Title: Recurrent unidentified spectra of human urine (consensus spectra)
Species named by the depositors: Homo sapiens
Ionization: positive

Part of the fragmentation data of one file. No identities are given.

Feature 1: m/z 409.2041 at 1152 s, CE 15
#,Mass,rel. int. [%]
1,409.2041,100
2,391.1768,1
3,368.0679,1
4,233.1534,15
5,233.1152,12
6,217.1583,1
7,215.1431,1
8,199.0216,1
9,189.1023,6

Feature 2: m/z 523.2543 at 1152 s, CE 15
#,Mass,rel. int. [%]
1,523.2538,100
2,443.9774,2
3,423.2027,1
4,408.3632,2
5,394.1919,1
6,389.0673,1
7,386.7507,2
8,385.8982,2
9,347.2210,4
10,347.0769,3
11,329.2112,23
12,326.7543,2
13,266.0529,2
14,256.1476,2
15,254.1709,1
16,237.1227,2
17,202.1332,2
18,178.2259,4
19,156.8654,2
20,99.8985,2
21,86.1042,2

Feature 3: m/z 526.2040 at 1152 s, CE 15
#,Mass,rel. int. [%]
1,467.9689,1
2,466.0589,3
3,418.4068,1
4,351.0641,4
5,350.0685,2
6,347.0588,2
7,335.7690,1
8,332.2309,1
9,309.0421,2
10,306.0664,4
11,291.0319,12
12,290.0353,5
13,222.0245,1
14,205.7976,1
15,114.0665,100
16,77.0006,1

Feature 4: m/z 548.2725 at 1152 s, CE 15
#,Mass,rel. int. [%]
1,548.2725,100
2,436.7851,1
3,420.2129,2
4,373.0305,2
5,372.1482,1
6,345.1817,5
7,327.9084,2
8,295.1292,2
9,290.3102,2
10,268.8025,2
11,220.0973,2
12,213.9122,2
13,198.9335,2
14,129.0661,8
15,107.0534,1
16,73.9971,1

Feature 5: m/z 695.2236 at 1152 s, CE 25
#,Mass,rel. int. [%]
1,687.9868,1
2,615.1990,2
3,519.1910,14
4,478.0284,2
5,450.9777,2
6,429.1464,2
7,391.0714,3
8,317.0700,5
9,301.0963,44
10,293.0696,10
11,283.0858,100
12,282.9062,2
13,275.0596,7
14,267.1208,42
15,253.9532,2
16,169.2066,2
17,161.1662,2
18,132.1732,2
19,125.0826,2
20,104.9826,2
21,69.0442,2

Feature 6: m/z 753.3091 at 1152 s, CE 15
#,Mass,rel. int. [%]
1,753.3105,8
2,687.7302,3
3,678.2881,2
4,640.2479,3
5,628.5803,3
6,621.1085,3
7,577.2762,100
8,574.2609,2
9,574.2048,3
10,540.2680,3
11,497.4569,3
12,464.2169,7
13,459.5089,2
14,391.2091,3
15,374.4503,3
16,280.1742,3
17,242.8402,3
18,234.1431,3
19,209.0701,1
20,186.9901,3
21,155.0507,1
22,121.1224,2
23,90.9576,3
24,77.0898,2
25,73.9844,3
26,65.9847,2

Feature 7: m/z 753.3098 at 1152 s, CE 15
#,Mass,rel. int. [%]
1,753.3088,12
2,577.2763,100
3,577.2242,6
4,511.7438,4
5,464.2171,9
6,446.9497,3
7,383.0285,4
8,296.9477,4
9,208.0181,3
10,202.1210,3
11,178.8096,4
12,173.9485,2

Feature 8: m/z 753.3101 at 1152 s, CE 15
#,Mass,rel. int. [%]
1,753.3083,8
2,720.3766,2
3,711.9144,3
4,653.4415,3
5,640.2507,4
6,605.5419,3
7,577.2773,100
8,577.2243,4
9,572.4714,3
10,515.1552,3
11,464.2190,8
12,409.4068,3
13,405.4170,3
14,255.0701,2
15,243.9194,3
16,227.0738,2
17,178.2291,4
18,103.0708,3
19,88.8633,2
20,76.9514,3
21,74.0017,3
22,70.8962,2

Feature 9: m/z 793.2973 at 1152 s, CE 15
#,Mass,rel. int. [%]
1,780.4017,4
2,777.8137,3
3,728.4822,4
4,716.5693,3
5,699.7624,3
6,585.3266,4
7,529.8253,3
8,452.8097,3
9,428.1920,29
10,425.4628,3
11,418.4600,4
12,412.1975,29
13,410.1807,37
14,402.4440,3
15,394.1869,11
16,392.1710,33
17,384.1235,5
18,367.0967,5
19,366.1132,12
20,343.7655,3
21,323.1074,4
22,321.0911,24
23,282.2121,3
24,272.0828,2
25,241.2118,4
26,234.1499,9
27,216.1391,13
28,207.0770,12
29,190.0503,28
30,164.1214,2
31,160.0430,100
32,152.2005,3
33,119.9510,3
34,60.0445,4

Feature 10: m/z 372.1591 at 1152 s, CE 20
#,Mass,rel. int. [%]
1,372.1588,100
2,176.0820,13

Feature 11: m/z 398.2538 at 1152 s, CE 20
#,Mass,rel. int. [%]
1,398.2544,100
2,370.2289,2
3,359.3051,2
4,333.9543,2
5,277.1426,3
6,267.0969,2
7,265.0023,2
8,255.2080,2
9,223.1308,7
10,220.7457,2
11,197.9192,2
12,177.0216,2
13,156.8173,1
14,91.0012,2

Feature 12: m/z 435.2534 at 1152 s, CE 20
#,Mass,rel. int. [%]
1,435.2540,100
2,412.0591,3
3,392.9101,3
4,325.7411,3
5,310.1483,4
6,304.6964,3
7,265.2770,1
8,259.1319,4
9,259.0953,4
10,259.0583,28
11,255.1600,8
12,223.1704,4
13,177.0169,4
14,173.1223,3
15,171.0271,3
16,163.1330,3
17,117.9132,3

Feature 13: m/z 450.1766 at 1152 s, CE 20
#,Mass,rel. int. [%]
1,317.0702,5
2,307.8965,1
3,302.2218,1
4,293.0703,3
5,282.8150,1
6,281.1447,1
7,275.1478,100
8,275.1232,3
9,274.1443,40
10,268.2213,1
11,259.0834,1
12,258.7082,1
13,229.1345,2
14,227.1282,5
15,221.0701,1
16,204.0742,3
17,203.0703,3
18,194.9411,1
19,178.2292,2
20,150.8321,2
21,133.0862,2
22,129.1648,1
23,89.0602,2
24,77.9822,1

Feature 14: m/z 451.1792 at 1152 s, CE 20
#,Mass,rel. int. [%]
1,451.1805,57
2,331.1228,1
3,317.0681,3
4,293.0699,1
5,275.1474,100
6,274.1439,40
7,228.1310,1
8,227.1280,4
9,204.0739,4
10,203.0702,3

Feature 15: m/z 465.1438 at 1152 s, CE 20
#,Mass,rel. int. [%]
1,465.1441,100
2,450.7530,1
3,372.9208,1
4,289.1426,2
5,289.1060,2
6,277.9946,1
7,269.9104,2
8,266.2646,1
9,251.8992,3
10,224.7542,1
11,201.1095,2
12,148.9272,1
13,129.9972,1
14,74.0809,1

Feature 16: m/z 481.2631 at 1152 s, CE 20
#,Mass,rel. int. [%]
1,481.2632,100
2,424.8720,1
3,416.9326,1
4,393.0789,1
5,326.6939,1
6,325.3729,1
7,305.2121,1
8,305.1736,1
9,305.1369,2
10,305.0918,3
11,304.0910,2
12,285.2243,1
13,239.8968,1
14,213.9076,1
15,183.9642,1
16,145.9696,1
17,110.8552,1
18,93.0489,1
19,84.9534,1
20,58.0804,1

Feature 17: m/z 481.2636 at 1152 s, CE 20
#,Mass,rel. int. [%]
1,481.2630,100
2,434.9111,1
3,415.1791,1
4,323.8623,1
5,293.8959,1
6,193.9097,1
7,178.2254,4
8,177.9370,1
9,177.0937,1
10,145.0317,1
11,132.1491,1
12,67.9635,1
13,60.8996,1

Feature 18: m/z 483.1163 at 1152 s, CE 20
#,Mass,rel. int. [%]
1,483.1167,100
2,452.1916,2
3,433.2410,2
4,377.0916,6
5,361.8932,2
6,358.4340,2
7,339.0743,27
8,325.1307,3
9,322.0701,2
10,321.0641,19
11,307.1526,4
12,307.1170,6
13,277.0744,11
14,260.8134,2
15,241.0413,2
16,154.8273,1
17,92.8723,2
18,60.9603,2

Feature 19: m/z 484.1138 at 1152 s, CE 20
#,Mass,rel. int. [%]
1,484.1150,100
2,454.2897,1
3,438.1761,1
4,402.1080,1
5,373.2883,1
6,364.0721,4
7,363.0890,2
8,340.0742,12
9,339.0740,2
10,296.0829,3
11,278.0731,1
12,268.0714,1
13,265.9137,1
14,218.0423,1
15,217.1646,1
16,201.1939,1
17,199.0187,1
18,191.0001,1
19,168.1565,1
20,114.0661,5
21,112.0381,1
22,96.9917,1
23,76.8989,1
24,55.0722,1

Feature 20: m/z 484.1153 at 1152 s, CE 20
#,Mass,rel. int. [%]
1,484.1151,100
2,388.0992,1
3,364.0718,3
4,340.0742,6
5,322.0641,4
6,321.0640,1
7,296.0830,1
8,278.0709,2
9,276.3064,1
10,264.0743,2
11,227.9884,1
12,194.2179,1
13,190.2260,1
14,187.0368,1
15,178.2270,5
16,74.9833,1

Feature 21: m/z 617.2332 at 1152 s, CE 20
#,Mass,rel. int. [%]
1,617.2325,3
2,600.3853,1
3,599.2249,1
4,560.4769,1
5,558.6597,1
6,534.5965,1
7,495.1607,5
8,479.1741,1
9,441.3027,2
10,441.2026,13
11,423.1911,7
12,348.3039,1
13,327.2666,1
14,319.1289,100
15,318.2994,1
16,289.0856,1
17,285.8662,1
18,207.9483,1
19,189.0911,7
20,125.1338,1
21,115.0541,3
22,106.9710,1

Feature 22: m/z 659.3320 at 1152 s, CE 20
#,Mass,rel. int. [%]
1,659.3323,98
2,648.5377,2
3,638.0557,5
4,603.3215,4
5,600.6169,5
6,478.2237,9
7,473.4326,5
8,449.5285,2
9,402.3813,4
10,358.4270,4
11,192.8884,4
12,182.1177,100
13,173.8621,3
14,166.1720,4
15,154.9038,4
16,154.1679,4
17,131.0497,4
18,127.9550,2
19,115.9278,4
20,103.9855,4
21,75.9884,4

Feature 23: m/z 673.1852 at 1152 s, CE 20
#,Mass,rel. int. [%]
1,673.1850,20
2,593.2278,100
3,544.6301,3
4,465.0751,7
5,452.2581,3
6,447.0638,43
7,429.0516,17
8,373.7695,3
9,367.1069,11
10,367.0692,4
11,363.0410,3
12,359.2414,3
13,349.0970,8
14,312.3808,3
15,301.0964,31
16,283.0859,76
17,222.2748,3
18,198.7674,4
19,179.8813,5
20,100.0856,3
21,98.8860,3

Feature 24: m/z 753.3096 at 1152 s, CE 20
#,Mass,rel. int. [%]
1,723.1843,2
2,719.6251,2
3,678.5900,2
4,640.2484,3
5,622.7405,2
6,609.6979,2
7,599.9692,2
8,577.2759,100
9,577.2224,4
10,464.2165,5
11,462.1738,2
12,452.1933,3
13,443.2124,2
14,353.8088,2
15,346.1541,2
16,320.8608,2
17,306.7520,2
18,266.0929,2
19,262.0011,2
20,260.0293,2
21,223.1881,2
22,178.2277,5
23,103.0802,2
24,56.0162,1

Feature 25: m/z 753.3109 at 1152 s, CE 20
#,Mass,rel. int. [%]
1,705.9268,4
2,699.4316,4
3,598.6049,4
4,577.2769,100
5,502.6572,4
6,464.2162,5
7,461.0490,3
8,452.1929,4
9,318.6768,4
10,312.9507,4
11,277.8976,4
12,163.0614,4
13,148.0689,2
14,110.9704,3

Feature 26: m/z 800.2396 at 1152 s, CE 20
#,Mass,rel. int. [%]
1,448.1750,5
2,432.1517,3
3,431.1485,18
4,386.1464,13
5,385.1430,100
6,194.0654,2
7,159.0283,1
8,141.0177,3

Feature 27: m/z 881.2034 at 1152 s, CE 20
#,Mass,rel. int. [%]
1,826.6274,1
2,808.3864,1
3,776.3374,1
4,674.1401,1
5,529.2131,2
6,529.1377,15
7,518.8354,1
8,469.1036,1
9,469.0647,39
10,451.0536,8
11,425.0764,1
12,409.0435,4
13,407.0644,2
14,379.0321,2
15,367.0338,2
16,365.0542,3
17,353.0541,2
18,349.3129,1
19,334.0592,4
20,330.9443,1
21,311.0429,52
22,311.0216,2
23,294.0408,10
24,293.0324,100
25,292.0349,2
26,291.0322,3
27,283.7213,1
28,259.0947,1
29,211.9229,1

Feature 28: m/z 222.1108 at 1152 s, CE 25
#,Mass,rel. int. [%]
1,222.1107,100
2,181.0706,7
3,149.0222,80
4,121.0279,1
5,105.0331,1
6,72.0808,1

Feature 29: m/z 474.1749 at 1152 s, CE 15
#,Mass,rel. int. [%]
1,474.1726,100
2,434.0308,5
3,397.0715,5
4,389.1974,4
5,367.7638,5
6,352.3600,4
7,350.4255,4
8,343.3997,6
9,299.3385,4
10,298.1422,12
11,181.9566,5
12,64.8944,5

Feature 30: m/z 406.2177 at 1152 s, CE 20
#,Mass,rel. int. [%]
1,406.2175,100
2,387.2724,1
3,382.2660,1
4,381.0991,1
5,365.0342,1
6,347.0543,1
7,337.2201,1
8,310.8941,1
9,300.9304,1
10,289.7737,1
11,231.0994,9
12,213.0898,1
13,209.8661,1
14,195.1376,4
15,174.7986,1
16,159.0406,1
17,142.0360,2
18,113.9194,2
19,89.0598,2
20,73.0038,1

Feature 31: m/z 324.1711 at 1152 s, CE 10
#,Mass,rel. int. [%]
1,324.2152,1
2,324.1708,100

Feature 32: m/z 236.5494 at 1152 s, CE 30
#,Mass,rel. int. [%]
1,227.0378,5
2,217.0858,3
3,213.9228,3
4,213.0799,7
5,213.0208,3
6,209.0959,3
7,208.0140,4
8,195.0104,2
9,191.0858,3
10,190.9865,6
11,190.0032,3
12,189.0070,4
13,179.0704,6
14,177.1273,3
15,176.9719,9
16,172.9759,5
17,172.0838,11
18,171.0804,100
19,170.9966,6
20,169.9330,3
21,155.0360,4
22,146.9966,3
23,146.0306,3
24,144.0570,4
25,135.0802,4
26,134.9964,4
27,128.9859,6
28,116.9859,17
29,110.9753,3
30,104.0706,4
31,98.9753,21
32,97.0284,4
33,95.0855,3
34,81.0699,3
35,73.0284,3
36,56.9648,8

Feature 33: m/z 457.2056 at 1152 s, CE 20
#,Mass,rel. int. [%]
1,457.2053,35
2,441.9524,2
3,425.0483,1
4,377.1023,2
5,365.1452,2
6,309.2179,2
7,281.1725,100
8,281.0792,5
9,263.1643,3
10,189.8339,2
11,177.8233,2

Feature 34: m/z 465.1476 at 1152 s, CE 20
#,Mass,rel. int. [%]
1,465.1442,100
2,400.8316,1
3,374.0140,1
4,230.8533,1
5,183.8001,1
6,173.9181,1
7,173.1559,1
8,173.0234,1
9,161.0133,1
10,148.8156,1
11,124.9517,1
12,81.0817,1
13,69.9240,1
14,66.0187,1
15,55.0305,1

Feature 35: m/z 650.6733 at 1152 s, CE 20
#,Mass,rel. int. [%]
1,650.6742,100
2,645.0025,4
3,644.6751,5
4,641.0068,5
5,640.6692,5
6,636.6682,3
7,629.9926,3
8,598.2584,3
9,591.5402,3
10,565.9235,3
11,562.0481,3
12,477.9894,3
13,457.4202,3
14,455.7236,3
15,442.0615,3
16,429.0834,2
17,422.0653,2
18,382.6956,3
19,198.2085,3
20,175.1190,5
21,175.0292,2
22,172.0608,1
23,167.0746,3
24,111.8841,3
25,83.9168,3
26,65.0726,3
27,56.0766,3

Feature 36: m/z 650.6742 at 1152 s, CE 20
#,Mass,rel. int. [%]
1,650.6742,100
2,645.6664,4
3,645.3430,5
4,645.0009,5
5,641.0066,3
6,640.6710,5
7,636.3301,3
8,635.9994,5
9,594.4862,3
10,592.8116,3
11,538.2914,3
12,466.1104,3
13,461.8305,2
14,440.7004,3
15,429.0874,3
16,312.3833,2
17,279.9773,3
18,242.0975,3
19,231.2463,3
20,226.2855,2
21,219.8252,3
22,215.9902,1
23,157.9903,2
24,147.1579,3
25,136.0392,2
26,63.9868,2

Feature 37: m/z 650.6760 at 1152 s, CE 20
#,Mass,rel. int. [%]
1,650.6753,100
2,645.0087,7
3,644.3811,5
4,641.0068,6
5,635.7578,4
6,630.0007,5
7,542.3632,5
8,534.0427,5
9,513.0657,4
10,505.3710,4
11,467.1318,4
12,376.3319,5
13,330.7480,4
14,271.9329,3
15,185.8754,5
16,169.0898,5
17,168.8975,5
18,159.8972,5
19,146.1299,5
20,120.9072,3

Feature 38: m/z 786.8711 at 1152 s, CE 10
#,Mass,rel. int. [%]
1,714.3462,9
2,673.8358,6
3,673.5782,4
4,627.1256,3
5,602.8126,3
6,601.0602,4
7,600.8090,4
8,571.3190,3
9,538.2515,4
10,353.9796,4
11,340.9566,3
12,310.1150,3
13,304.1103,4
14,292.1026,55
15,275.0955,7
16,274.0921,100
17,257.7242,4
18,237.8305,3
19,224.0851,2
20,204.0867,5
21,186.0767,3
22,159.0320,4
23,139.9933,3
24,119.1159,2
25,99.1075,3
26,72.0492,3
27,67.0214,4
28,65.9844,2
29,58.0520,2

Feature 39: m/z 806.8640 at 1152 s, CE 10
#,Mass,rel. int. [%]
1,806.8670,3
2,798.4420,2
3,795.7041,2
4,760.3807,2
5,760.0421,3
6,759.7076,2
7,747.6753,2
8,745.6554,2
9,734.5904,2
10,734.3414,2
11,694.0786,3
12,693.8274,4
13,693.5774,4
14,571.8189,2
15,508.7116,1
16,505.6725,2
17,454.1576,3
18,400.8513,2
19,390.9557,2
20,325.9369,2
21,325.7520,2
22,310.1139,3
23,293.1066,5
24,292.1033,51
25,275.0956,11
26,274.0927,100
27,256.0822,2
28,215.0562,2
29,204.0870,5
30,197.0453,2
31,186.0765,3
32,178.9933,2
33,178.2248,4
34,167.0340,3
35,163.1249,2
36,126.0552,3

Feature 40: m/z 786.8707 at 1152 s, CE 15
#,Mass,rel. int. [%]
1,784.4241,4
2,733.3849,11
3,733.0508,10
4,638.5099,3
5,574.0611,4
6,559.4274,4
7,460.3375,4
8,442.6749,4
9,386.7328,4
10,292.1030,30
11,275.0956,6
12,274.0922,100
13,256.0810,4
14,232.0818,4
15,204.0863,16
16,186.0762,6
17,178.2181,4
18,178.1320,4
19,126.0551,10
20,103.0901,3
21,96.9766,4
